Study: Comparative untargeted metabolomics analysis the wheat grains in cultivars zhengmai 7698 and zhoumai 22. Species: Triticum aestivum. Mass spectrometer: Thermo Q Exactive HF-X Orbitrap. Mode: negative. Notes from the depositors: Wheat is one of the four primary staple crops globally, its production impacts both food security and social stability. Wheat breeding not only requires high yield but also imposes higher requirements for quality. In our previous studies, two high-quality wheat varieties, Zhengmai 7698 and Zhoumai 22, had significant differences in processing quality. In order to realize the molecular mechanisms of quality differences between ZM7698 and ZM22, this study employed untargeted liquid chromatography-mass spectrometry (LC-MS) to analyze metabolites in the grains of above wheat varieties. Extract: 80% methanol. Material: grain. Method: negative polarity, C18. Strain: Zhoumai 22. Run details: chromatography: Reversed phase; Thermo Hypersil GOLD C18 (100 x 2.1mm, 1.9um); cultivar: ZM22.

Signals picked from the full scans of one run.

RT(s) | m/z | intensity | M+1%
450 | 597.1676 | 2.8e6 | 31
450 | 337.1998 | 2.7e6 | 14
450 | 733.1428 | 2.3e6 | 29
450 | 373.0451 | 1.9e6 | 33
450 | 359.1842 | 1.5e6 | -
450 | 801.1303 | 1.4e6 | 41
451 | 291.1967 | 9.4e6 | 19
452 | 275.2018 | 6.7e6 | 20
452 | 429.1872 | 5.4e6 | 25
452 | 497.1746 | 3.8e6 | 25
452 | 565.1617 | 2.5e6 | 27
452 | 633.1493 | 1.4e6 | 23
453 | 849.5139 | 4.1e6 | -
453 | 235.1702 | 2.5e6 | 15
454 | 496.3049 | 3.2e6 | 26
454 | 306.2076 | 1.4e6 | -
455 | 556.3259 | 6.3e6 | 28
455 | 363.2158 | 3.4e6 | 19
457 | 146.9966 | 2.7e6 | -
457 | 256.1919 | 2.4e6 | -
457 | 850.5175 | 1.8e6 | -
458 | 243.1965 | 4.2e6 | 19
458 | 362.2915 | 1.6e6 | -
458 | 311.1842 | 1.5e6 | -
458 | 164.9265 | 1.4e6 | -
458 | 313.1811 | 1.4e6 | -
459 | 295.1915 | 2.4e6 | 17
459 | 358.2601 | 1.7e6 | -
459 | 582.3421 | 1.4e6 | 29
460 | 383.2417 | 3.8e6 | 20
460 | 215.1649 | 1.4e6 | -
461 | 399.2181 | 1.6e6 | 26
461 | 199.1335 | 1.6e6 | -
462 | 165.0401 | 8.3e6 | 4
462 | 285.2073 | 3.4e6 | 17
462 | 149.0086 | 3.4e6 | -
462 | 307.1895 | 2.1e6 | -
464 | 804.4824 | 2.2e6 | -
465 | 310.9311 | 9.0e6 | -
467 | 429.1871 | 2.9e6 | 28
